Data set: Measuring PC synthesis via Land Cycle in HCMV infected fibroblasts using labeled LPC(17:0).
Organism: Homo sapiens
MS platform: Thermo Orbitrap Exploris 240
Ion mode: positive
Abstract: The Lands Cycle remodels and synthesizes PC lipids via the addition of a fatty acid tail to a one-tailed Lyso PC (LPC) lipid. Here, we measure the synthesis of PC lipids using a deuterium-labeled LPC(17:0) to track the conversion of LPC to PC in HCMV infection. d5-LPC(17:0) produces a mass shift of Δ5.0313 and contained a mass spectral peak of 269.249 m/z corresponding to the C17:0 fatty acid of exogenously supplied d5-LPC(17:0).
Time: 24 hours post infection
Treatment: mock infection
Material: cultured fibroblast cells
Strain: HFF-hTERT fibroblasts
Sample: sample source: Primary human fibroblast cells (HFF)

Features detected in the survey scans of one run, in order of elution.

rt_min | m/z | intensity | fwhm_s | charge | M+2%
9.49 | 753.7806 | 2.5e5 | 4 | 1 | -
9.49 | 668.6187 | 1.1e5 | 8 | - | -
9.49 | 928.7601 | 8.2e4 | 8 | - | -
9.49 | 779.7771 | 6.6e4 | 3 | - | -
9.50 | 880.7147 | 1.0e5 | 16 | - | -
9.50 | 857.7196 | 6.4e4 | 13 | - | -
9.51 | 898.7259 | 2.7e5 | 14 | 1 | -
9.51 | 660.6653 | 7.7e4 | 4 | - | -
9.52 | 696.6142 | 7.2e4 | 11 | - | -
9.53 | 678.6764 | 3.1e5 | 4 | 1 | -
9.53 | 700.6581 | 6.7e4 | 4 | 1 | -
9.55 | 664.6606 | 3.5e5 | 5 | 1 | 13
9.55 | 646.6498 | 3.2e5 | 4 | 1 | 12
9.55 | 686.6422 | 1.9e5 | 5 | 1 | 12
9.56 | 980.2782 | 8.6e5 | 4 | 1 | 89
9.56 | 765.7810 | 1.2e5 | 5 | 1 | -
9.57 | 694.6350 | 7.4e4 | 7 | 1 | -
9.59 | 690.6767 | 6.4e4 | 3 | 1 | -
9.63 | 703.5850 | 4.1e5 | 6 | 1 | 13
9.63 | 934.8798 | 4.1e5 | 6 | 1 | 22
9.63 | 768.7080 | 2.5e5 | 6 | 1 | 17
9.63 | 537.4879 | 6.4e4 | 6 | - | -
9.64 | 509.4564 | 1.2e5 | 7 | 1 | -
9.65 | 740.7124 | 1.0e5 | 4 | 1 | -
9.65 | 621.5818 | 7.9e4 | 4 | 1 | -
9.66 | 661.5743 | 7.6e4 | 5 | 1 | -
9.66 | 656.6181 | 7.3e4 | 6 | 1 | -
9.69 | 688.6582 | 9.5e4 | 5 | 1 | -
9.70 | 666.6759 | 3.2e5 | 4 | 1 | 16
9.72 | 767.7967 | 6.7e4 | 5 | 1 | -
9.77 | 678.6762 | 2.0e5 | 4 | 1 | 16
9.77 | 660.6655 | 1.7e5 | 4 | 1 | -
9.77 | 700.6580 | 1.2e5 | 4 | 1 | -
9.77 | 779.7968 | 8.7e4 | 4 | 1 | -
9.81 | 920.3114 | 1.4e5 | 4 | 1 | 72
9.86 | 509.4564 | 1.6e5 | 5 | 1 | -
9.87 | 703.5849 | 8.5e5 | 5 | 1 | 9
9.87 | 719.5593 | 7.8e4 | 4 | - | -
9.88 | 1055.2976 | 7.7e5 | 4 | 1 | 65
9.88 | 1054.2968 | 7.3e5 | 4 | - | -
9.88 | 768.7075 | 4.6e5 | 5 | 1 | 16
9.88 | 670.6343 | 3.4e5 | 4 | 1 | 10
9.88 | 740.6764 | 2.8e5 | 6 | 1 | 14
9.88 | 537.4877 | 1.1e5 | 5 | 1 | -
9.88 | 740.7119 | 1.0e5 | 4 | 1 | -
9.88 | 725.6404 | 8.1e4 | 5 | - | -
9.89 | 635.5973 | 5.6e5 | 4 | 1 | 13
9.89 | 675.5899 | 5.2e5 | 4 | 1 | 11
9.89 | 754.7283 | 4.7e5 | 4 | 1 | 13
9.93 | 680.6916 | 8.8e4 | 5 | 1 | -
9.94 | 451.4874 | 1.3e5 | 4 | 1 | -
9.94 | 473.4693 | 1.3e5 | 4 | 1 | -
9.94 | 696.6503 | 8.4e4 | 9 | - | -
9.96 | 900.7411 | 8.3e4 | 13 | 1 | -
10.01 | 962.9108 | 1.8e5 | 6 | 1 | 32
10.03 | 722.6661 | 8.2e4 | 5 | 1 | -
10.08 | 1404.9907 | 7.4e4 | 8 | 1 | -
10.09 | 780.7235 | 8.6e4 | 4 | 1 | -
10.10 | 679.6029 | 2.0e5 | 6 | 1 | 18
10.10 | 687.6767 | 8.4e4 | 5 | 1 | -
10.14 | 766.7077 | 8.9e4 | 7 | - | -
10.14 | 995.3311 | 8.2e4 | 4 | 1 | 52
10.14 | 994.3298 | 8.1e4 | 4 | - | -
10.15 | 731.6163 | 1.8e5 | 5 | 1 | 17
10.15 | 383.3309 | 8.0e4 | 6 | - | -
10.17 | 810.7548 | 7.6e5 | 4 | 1 | 15
10.17 | 1128.3154 | 6.9e5 | 4 | 1 | 106
10.17 | 796.7388 | 1.5e5 | 4 | 1 | -
10.17 | 818.7384 | 1.4e5 | 4 | 1 | 36
10.17 | 632.5384 | 9.4e4 | 4 | 1 | -
10.17 | 804.7232 | 6.5e4 | 2 | 1 | -
10.24 | 630.6184 | 1.7e5 | 4 | 1 | -
10.25 | 1419.0062 | 1.8e5 | 9 | 1 | 44
10.26 | 1423.9613 | 9.3e4 | 9 | 1 | 59
10.30 | 691.6027 | 7.9e4 | 6 | 1 | -
10.31 | 792.7233 | 1.1e5 | 6 | 1 | 23
10.34 | 731.6162 | 4.0e5 | 5 | 1 | 15
10.34 | 782.7599 | 1.7e5 | 4 | 1 | -
10.34 | 768.7082 | 1.7e5 | 5 | 1 | -
10.34 | 703.6214 | 1.5e5 | 4 | 1 | -
10.34 | 663.6297 | 1.4e5 | 4 | 1 | -
10.34 | 698.6660 | 1.4e5 | 5 | 1 | -
10.35 | 796.7392 | 2.9e5 | 5 | 1 | 16
10.35 | 1450.9804 | 7.9e4 | 8 | - | -
10.36 | 918.8115 | 6.5e4 | 4 | 1 | -
10.38 | 1445.0220 | 1.4e5 | 7 | 1 | -
10.38 | 1449.9769 | 6.8e4 | 13 | - | -
10.43 | 1437.9770 | 9.6e4 | 11 | 1 | 43
10.46 | 479.5187 | 1.4e5 | 4 | 1 | -
10.46 | 1433.0212 | 1.4e5 | 10 | - | -
10.47 | 501.5007 | 1.1e5 | 4 | 1 | -
10.47 | 496.5454 | 7.5e4 | 4 | 1 | -
10.49 | 1203.3352 | 4.7e5 | 4 | 1 | 75
10.49 | 1202.3341 | 3.7e5 | 4 | - | -
10.49 | 1434.0253 | 1.3e5 | 10 | - | -
10.49 | 1471.0367 | 8.0e4 | 13 | 1 | -
10.49 | 738.6607 | 6.3e4 | 6 | 1 | -
10.53 | 812.6550 | 1.4e5 | 4 | 1 | 18
10.53 | 896.7473 | 9.1e4 | 5 | 1 | 39
10.54 | 655.5661 | 6.4e4 | 5 | - | -
10.59 | 1451.9925 | 1.3e5 | 9 | - | -
10.64 | 1452.9965 | 1.2e5 | 10 | 1 | -
10.65 | 1447.0371 | 2.1e5 | 11 | 1 | 42
10.66 | 839.7894 | 2.3e5 | 5 | - | -
10.66 | 660.5696 | 2.0e5 | 4 | 1 | 29
10.66 | 744.6637 | 1.7e5 | 4 | 1 | 28
10.66 | 665.5250 | 8.0e4 | 5 | 1 | -
10.66 | 764.6764 | 7.3e4 | 10 | 1 | -
10.66 | 848.7704 | 7.3e4 | 8 | 1 | -
10.67 | 759.6473 | 1.0e5 | 5 | - | -
10.71 | 752.6764 | 8.4e4 | 8 | 1 | -
10.74 | 1473.0516 | 1.1e5 | 9 | 1 | -
10.77 | 1277.3542 | 3.7e5 | 4 | 1 | 71
10.77 | 1276.3535 | 2.8e5 | 4 | - | -
10.77 | 1461.0520 | 9.3e4 | 8 | - | -
10.80 | 754.6923 | 7.4e5 | 6 | 1 | 13
10.80 | 838.7860 | 5.1e5 | 4 | 1 | 21
10.80 | 759.6474 | 1.9e5 | 4 | 1 | 16
10.80 | 824.7705 | 1.4e5 | 7 | 1 | 21
10.80 | 796.7387 | 9.8e4 | 4 | 1 | -
10.80 | 1462.0559 | 8.1e4 | 11 | 1 | -
10.82 | 788.6164 | 1.2e5 | 3 | - | -
10.82 | 815.6988 | 6.4e4 | 5 | - | -
10.85 | 740.6765 | 1.4e5 | 8 | 1 | 16
10.85 | 778.6921 | 8.3e4 | 10 | 1 | -
10.89 | 862.7860 | 7.4e4 | 11 | 1 | -
10.94 | 766.6920 | 2.1e5 | 8 | 1 | -
10.94 | 892.7385 | 1.9e5 | 6 | 1 | -
10.94 | 976.8320 | 1.4e5 | 6 | 1 | -
10.94 | 771.6476 | 7.4e4 | 6 | 1 | -
10.94 | 897.6951 | 6.2e4 | 4 | 1 | -
10.95 | 850.7857 | 1.8e5 | 7 | 1 | -
10.96 | 1476.0712 | 7.0e4 | 10 | 1 | -
10.98 | 507.5497 | 7.1e4 | 4 | 1 | -
10.99 | 1475.0677 | 7.6e4 | 11 | - | -
11.01 | 804.7084 | 7.9e4 | 12 | 1 | -
11.03 | 876.8014 | 2.0e5 | 10 | 1 | -
11.05 | 1350.3724 | 1.8e5 | 4 | 1 | -
11.07 | 792.7077 | 2.4e5 | 10 | 1 | 16
11.09 | 797.6631 | 7.7e4 | 9 | 1 | -
11.13 | 644.5976 | 6.5e4 | 4 | 1 | -
11.14 | 728.6920 | 6.3e4 | 4 | 1 | -
11.15 | 918.8119 | 7.7e4 | 6 | 1 | -
11.16 | 780.7077 | 2.7e5 | 7 | 1 | -
11.16 | 864.8016 | 2.5e5 | 7 | 1 | -
11.17 | 785.6636 | 8.1e4 | 6 | 1 | -
11.17 | 868.7390 | 7.9e4 | 7 | - | -
11.18 | 788.6161 | 1.5e5 | 3 | - | -
11.18 | 813.6834 | 6.5e4 | 3 | - | -
11.21 | 818.7234 | 1.8e5 | 16 | 1 | -
11.21 | 902.8169 | 1.8e5 | 22 | - | -
11.21 | 964.8333 | 1.4e5 | 7 | 1 | -
11.23 | 899.7099 | 3.4e5 | 7 | 1 | -
11.23 | 936.8036 | 8.9e4 | 5 | 1 | -
11.24 | 978.8481 | 7.6e5 | 6 | 1 | 29
11.27 | 866.8168 | 2.2e5 | 4 | 1 | 17
11.28 | 806.7235 | 4.1e5 | 9 | 1 | 22
11.28 | 890.8172 | 3.9e5 | 9 | 1 | 21
11.28 | 950.7949 | 3.7e5 | 4 | 1 | 29
11.28 | 863.6913 | 3.3e5 | 4 | 1 | 32
11.28 | 922.7654 | 2.2e5 | 4 | 1 | 31
11.28 | 907.7285 | 1.7e5 | 4 | 1 | -
11.28 | 903.8207 | 1.1e5 | 20 | - | -
11.28 | 787.6781 | 8.1e4 | 6 | 1 | -
11.28 | 830.7235 | 6.4e4 | 10 | - | -
11.29 | 885.6730 | 4.7e5 | 5 | 1 | 23
11.30 | 773.6632 | 7.2e4 | 4 | 1 | -
11.31 | 768.7077 | 2.9e5 | 5 | 1 | -
11.31 | 852.8014 | 2.6e5 | 6 | 1 | 18
11.31 | 811.6787 | 1.2e5 | 10 | 1 | -
11.32 | 1425.3913 | 2.1e5 | 4 | 1 | 88
11.33 | 1424.3896 | 1.2e5 | 5 | - | -
11.39 | 864.8010 | 1.4e5 | 8 | - | -
11.39 | 836.7702 | 6.5e4 | 7 | - | -
11.40 | 794.7234 | 7.9e5 | 7 | 1 | 16
11.40 | 878.8171 | 6.6e5 | 8 | 1 | 22
11.40 | 799.6788 | 2.2e5 | 6 | 1 | 19
11.40 | 865.8050 | 1.2e5 | 5 | - | -
11.40 | 837.7719 | 7.8e4 | 8 | - | -
11.43 | 832.7391 | 3.6e5 | 11 | 1 | -
11.43 | 837.6945 | 1.1e5 | 11 | 1 | -
11.45 | 954.8480 | 6.1e5 | 8 | 1 | -
11.45 | 940.8303 | 1.9e5 | 9 | 1 | -
11.47 | 870.7546 | 7.3e5 | 8 | 1 | -
11.47 | 875.7102 | 2.3e5 | 7 | 1 | -
11.47 | 917.8360 | 2.0e5 | 22 | - | -
11.47 | 844.7389 | 1.7e5 | 16 | 1 | -
11.47 | 912.8004 | 7.0e4 | 6 | 1 | -
11.49 | 827.7011 | 7.5e4 | 7 | - | -
11.50 | 928.8325 | 1.5e5 | 16 | 1 | -
11.51 | 825.7701 | 1.2e5 | 7 | 1 | -
11.51 | 787.6786 | 1.1e5 | 6 | 1 | -
11.52 | 966.8482 | 8.2e5 | 8 | 1 | 31
11.52 | 938.8169 | 4.6e5 | 6 | 1 | -
11.52 | 782.7235 | 4.3e5 | 8 | 1 | 17
11.52 | 825.6942 | 3.9e5 | 8 | 1 | -
11.52 | 866.8175 | 3.4e5 | 5 | 1 | 22
11.52 | 923.7807 | 2.5e5 | 7 | 1 | 30
11.52 | 952.8325 | 2.2e5 | 8 | 1 | -
11.52 | 917.6992 | 2.1e5 | 8 | 1 | -
11.52 | 891.8207 | 2.0e5 | 8 | - | -
11.52 | 862.7861 | 1.6e5 | 8 | 1 | -
11.52 | 852.8007 | 1.0e5 | 5 | - | -
11.52 | 909.8642 | 8.6e4 | 7 | - | -
11.52 | 750.5586 | 7.8e4 | 11 | - | -
11.56 | 688.6028 | 3.5e5 | 4 | 1 | -
11.56 | 693.5581 | 2.8e5 | 4 | 1 | -
11.57 | 772.6969 | 4.1e5 | 5 | 1 | 17
11.57 | 758.6810 | 1.0e5 | 4 | 1 | -
11.57 | 924.8375 | 7.6e4 | 8 | 1 | -
11.59 | 1499.4107 | 1.6e5 | 5 | 1 | 105
11.59 | 1498.4104 | 9.2e4 | 5 | - | -
11.59 | 814.7726 | 6.7e4 | 6 | - | -
11.59 | 964.8342 | 6.7e4 | 9 | - | -
11.60 | 288.9220 | 1.2e5 | 175 | - | -
11.62 | 813.6943 | 3.2e5 | 7 | 1 | 21
11.62 | 813.7699 | 1.2e5 | 8 | - | -
11.62 | 850.7863 | 1.1e5 | 6 | - | -
11.62 | 897.8625 | 9.4e4 | 8 | 1 | -
11.63 | 851.7100 | 4.2e5 | 9 | 1 | 24
11.63 | 916.8323 | 3.7e5 | 9 | - | -
11.63 | 858.7545 | 2.8e5 | 14 | 1 | -
11.63 | 878.8171 | 2.3e5 | 7 | 1 | -
11.63 | 888.8017 | 1.7e5 | 9 | 1 | -
11.63 | 851.7864 | 1.6e5 | 8 | - | -
11.63 | 920.7698 | 1.3e5 | 7 | 1 | -
11.63 | 1004.8643 | 8.4e4 | 7 | 1 | -
11.63 | 863.7104 | 8.3e4 | 13 | 1 | -
11.64 | 643.5426 | 2.4e5 | 5 | 1 | -
11.64 | 722.6813 | 2.0e5 | 5 | 1 | -
11.65 | 638.5874 | 6.7e4 | 5 | - | -
11.66 | 664.6028 | 2.7e5 | 6 | 1 | -
11.68 | 748.6967 | 2.5e5 | 6 | 1 | -
11.68 | 669.5581 | 2.2e5 | 5 | 1 | 12
11.69 | 936.8567 | 6.5e4 | 6 | - | -
11.72 | 942.8482 | 6.8e5 | 10 | 1 | -
11.72 | 839.7100 | 5.8e5 | 8 | 1 | 23
11.72 | 876.8028 | 2.2e5 | 8 | - | -
11.72 | 923.8803 | 1.4e5 | 7 | 1 | -
11.72 | 844.7404 | 6.6e4 | 9 | 1 | -
11.73 | 880.8327 | 5.8e5 | 6 | 1 | 24
11.73 | 839.7860 | 2.3e5 | 8 | 1 | -
11.73 | 893.6994 | 1.7e5 | 8 | 1 | 27
11.73 | 928.8322 | 1.7e5 | 11 | 1 | -
11.73 | 838.7857 | 8.9e4 | 7 | - | -
11.73 | 225.1962 | 6.6e4 | 13 | - | -
11.74 | 796.7390 | 7.8e5 | 6 | 1 | -
11.74 | 801.6942 | 2.2e5 | 5 | 1 | -
11.74 | 855.6841 | 6.2e4 | 8 | - | -
11.75 | 946.7852 | 6.4e4 | 7 | 1 | -
11.75 | 212.2009 | 6.4e4 | 10 | - | -
11.76 | 914.8169 | 2.7e5 | 8 | 1 | -
11.76 | 866.8175 | 1.4e5 | 5 | - | -
11.77 | 619.5426 | 4.7e5 | 4 | 1 | 10
11.77 | 756.6657 | 3.3e5 | 5 | 1 | 29
11.77 | 884.7701 | 2.3e5 | 9 | 1 | -
11.77 | 698.6814 | 1.3e5 | 4 | 1 | -
11.77 | 770.6803 | 1.1e5 | 5 | 1 | -
11.77 | 889.7259 | 8.7e4 | 9 | - | -
11.77 | 965.7424 | 7.0e4 | 16 | - | -
11.77 | 880.7367 | 6.7e4 | 8 | - | -
11.78 | 784.6968 | 4.9e5 | 4 | 1 | 21
11.78 | 735.5476 | 2.3e5 | 4 | 1 | -
11.78 | 741.6290 | 2.1e5 | 4 | 1 | -
11.81 | 827.7853 | 3.3e5 | 6 | 1 | 12
11.81 | 911.8796 | 2.2e5 | 6 | 1 | 22
11.81 | 832.7408 | 8.5e4 | 6 | 1 | -
11.82 | 919.7146 | 2.2e5 | 6 | 1 | -
11.82 | 843.6837 | 9.8e4 | 6 | 1 | -
11.82 | 964.7390 | 7.3e4 | 16 | - | -
11.83 | 968.8636 | 9.4e5 | 7 | 1 | -
11.83 | 827.7099 | 8.1e5 | 6 | 1 | 19
11.83 | 892.8328 | 5.2e5 | 6 | 1 | -
11.83 | 865.7256 | 5.2e5 | 10 | 1 | -
11.83 | 940.8325 | 4.3e5 | 7 | 1 | -
11.83 | 865.8025 | 3.6e5 | 9 | 1 | -
11.83 | 902.8188 | 1.9e5 | 11 | 1 | -
11.83 | 947.8749 | 1.2e5 | 6 | - | -
11.83 | 1028.9770 | 7.8e4 | 6 | - | -
11.83 | 497.3817 | 6.4e4 | 54 | - | -
11.84 | 925.7963 | 2.9e5 | 5 | 1 | 20
11.84 | 864.8017 | 2.8e5 | 4 | - | -
11.84 | 1573.4294 | 1.7e5 | 3 | 1 | 81
11.84 | 950.8987 | 1.2e5 | 8 | - | -
11.84 | 1572.4293 | 9.8e4 | 3 | - | -
11.84 | 711.6842 | 8.7e4 | 6 | - | -
11.85 | 640.6027 | 8.3e5 | 5 | 1 | 13
11.85 | 881.6993 | 7.6e4 | 10 | - | -
11.86 | 661.5319 | 1.2e5 | 5 | 1 | -
11.87 | 926.8527 | 1.8e5 | 8 | 1 | -
11.87 | 1268.1271 | 1.6e5 | 4 | 1 | 47
11.87 | 710.6808 | 1.6e5 | 6 | - | -
11.87 | 682.6495 | 1.2e5 | 5 | 1 | -
11.87 | 1027.9734 | 8.7e4 | 8 | - | -
11.87 | 1263.1724 | 8.2e4 | 3 | - | -
11.87 | 1318.1441 | 7.2e4 | 3 | - | -
11.89 | 711.5471 | 1.1e5 | 4 | 1 | -
11.89 | 546.3596 | 7.0e4 | 42 | - | -
11.90 | 695.5737 | 8.0e5 | 5 | 1 | 18
11.91 | 760.6967 | 2.6e5 | 5 | 1 | -
11.91 | 732.6655 | 1.7e5 | 6 | 1 | -
11.91 | 859.7602 | 1.1e5 | 8 | - | -
11.91 | 746.6810 | 8.6e4 | 4 | - | -
11.92 | 911.7888 | 8.4e4 | 10 | - | -
11.92 | 992.8642 | 6.9e4 | 4 | - | -
11.93 | 853.8011 | 5.6e5 | 8 | 1 | 17
11.93 | 922.7857 | 5.4e5 | 5 | 1 | -
11.93 | 1006.8796 | 3.2e5 | 6 | 1 | -
11.93 | 927.7412 | 1.7e5 | 5 | 1 | -
11.93 | 856.7366 | 8.4e4 | 7 | - | -
11.93 | 964.8333 | 6.4e4 | 3 | - | -
11.94 | 869.6997 | 1.9e5 | 8 | - | -
11.94 | 858.7566 | 1.4e5 | 8 | - | -
11.96 | 890.8173 | 5.2e5 | 7 | 1 | -
11.96 | 815.7855 | 9.2e4 | 4 | - | -
11.96 | 921.7146 | 7.4e4 | 8 | 1 | -
11.96 | 647.4584 | 6.7e4 | 10 | - | -
11.97 | 937.8951 | 3.7e5 | 8 | 1 | 29
11.97 | 776.7276 | 3.2e5 | 6 | 1 | 18
11.97 | 815.7101 | 2.7e5 | 4 | 1 | -
11.97 | 852.8016 | 1.4e5 | 5 | - | -
11.97 | 870.7026 | 1.4e5 | 6 | - | -
11.97 | 881.8358 | 1.2e5 | 4 | - | -
11.97 | 758.6811 | 1.2e5 | 5 | 1 | -
11.97 | 928.8314 | 8.3e4 | 9 | - | -
11.97 | 737.5636 | 8.0e4 | 4 | - | -
11.97 | 743.6454 | 6.6e4 | 4 | - | -
11.98 | 800.7280 | 8.8e5 | 4 | 1 | 18
11.98 | 886.7857 | 7.0e5 | 14 | 1 | -
11.98 | 721.5895 | 6.8e5 | 4 | 1 | 13
11.98 | 697.5895 | 3.7e5 | 4 | 1 | 19
11.98 | 692.6342 | 3.1e5 | 5 | 1 | 26
11.98 | 891.7414 | 2.1e5 | 13 | 1 | -
11.98 | 786.7120 | 1.4e5 | 4 | 1 | -
11.98 | 762.7120 | 1.4e5 | 6 | - | -
11.98 | 429.0886 | 8.7e4 | 47 | - | -
11.98 | 575.5031 | 6.7e4 | 9 | - | -
11.99 | 708.6661 | 2.4e5 | 4 | 1 | -
11.99 | 467.2620 | 7.3e4 | 40 | - | -
11.99 | 1320.1591 | 7.2e4 | 3 | - | -
12.00 | 370.3550 | 5.3e5 | 6 | 1 | -
12.00 | 1321.1619 | 1.1e5 | 4 | - | -
12.01 | 736.6968 | 3.1e5 | 5 | 1 | -
12.01 | 678.6183 | 6.9e4 | 3 | - | -
12.02 | 687.5475 | 1.7e5 | 4 | 1 | -
12.02 | 634.5613 | 1.1e5 | 7 | - | -
12.02 | 722.6812 | 1.1e5 | 5 | - | -
12.02 | 953.7576 | 7.7e4 | 8 | 1 | -
12.03 | 916.8325 | 8.8e5 | 7 | 1 | -
12.03 | 841.8010 | 4.8e5 | 6 | 1 | 20
12.03 | 925.8951 | 4.4e5 | 6 | 1 | 25
12.03 | 948.8019 | 3.1e5 | 6 | 1 | -
12.03 | 964.9152 | 2.1e5 | 8 | 1 | -
12.03 | 1032.8957 | 2.0e5 | 5 | 1 | -
12.03 | 633.5581 | 1.7e5 | 5 | - | -
12.03 | 846.7556 | 1.6e5 | 6 | - | -
12.03 | 994.8792 | 1.5e5 | 7 | - | -
12.03 | 979.8522 | 6.8e4 | 11 | - | -
12.03 | 704.5157 | 6.7e4 | 26 | - | -
12.03 | 912.8827 | 6.5e4 | 4 | - | -
12.04 | 895.7152 | 2.7e5 | 8 | 1 | 23
12.04 | 884.7722 | 1.4e5 | 8 | - | -
12.04 | 857.6994 | 9.4e4 | 7 | 1 | -
12.04 | 425.1742 | 9.2e4 | 34 | - | -
12.05 | 841.7257 | 8.2e5 | 6 | 1 | 25
12.05 | 879.8175 | 6.2e5 | 8 | 1 | -
12.05 | 907.8519 | 5.0e5 | 6 | - | -
12.05 | 878.8187 | 3.5e5 | 6 | - | -
12.05 | 947.7287 | 1.2e5 | 5 | 1 | -
12.05 | 517.4465 | 9.7e4 | 13 | - | -
12.05 | 488.3368 | 6.6e4 | 11 | - | -
12.05 | 429.1454 | 6.3e4 | 19 | - | -
12.06 | 963.9110 | 3.6e5 | 8 | - | -
12.06 | 929.7560 | 1.6e5 | 4 | 1 | -
12.06 | 995.8827 | 1.3e5 | 4 | - | -
12.06 | 909.7131 | 6.7e4 | 4 | - | -
12.07 | 924.8014 | 5.9e5 | 6 | 1 | -
12.07 | 1008.8951 | 3.6e5 | 7 | 1 | -
12.07 | 910.7849 | 1.3e5 | 5 | - | -
12.07 | 750.5586 | 1.1e5 | 10 | - | -
12.07 | 847.7593 | 8.3e4 | 8 | - | -
12.07 | 967.8515 | 7.4e4 | 12 | - | -
12.07 | 660.6141 | 7.0e4 | 18 | - | -
12.11 | 738.7124 | 4.5e5 | 5 | 1 | 19
12.11 | 278.2454 | 1.1e5 | 171 | - | -
12.11 | 1646.4468 | 1.0e5 | 3 | 1 | -
12.11 | 976.9145 | 7.2e4 | 6 | - | -
12.12 | 659.5738 | 7.2e5 | 5 | 1 | 14
12.12 | 654.6184 | 3.8e5 | 4 | 1 | -
12.12 | 716.6339 | 3.3e5 | 4 | 1 | 24
12.12 | 800.7281 | 3.3e5 | 4 | - | -
12.12 | 721.5895 | 2.3e5 | 5 | - | -
12.12 | 680.4801 | 1.2e5 | 4 | - | -
12.12 | 537.1657 | 8.2e4 | 107 | - | -
12.12 | 902.7294 | 7.5e4 | 16 | - | -
12.13 | 936.8008 | 1.1e5 | 6 | 1 | -
12.13 | 700.2535 | 1.0e5 | 63 | - | -
12.13 | 935.7290 | 7.4e4 | 7 | - | -
12.14 | 951.9108 | 8.0e5 | 8 | 1 | 28
12.14 | 942.8484 | 5.7e5 | 9 | 1 | -
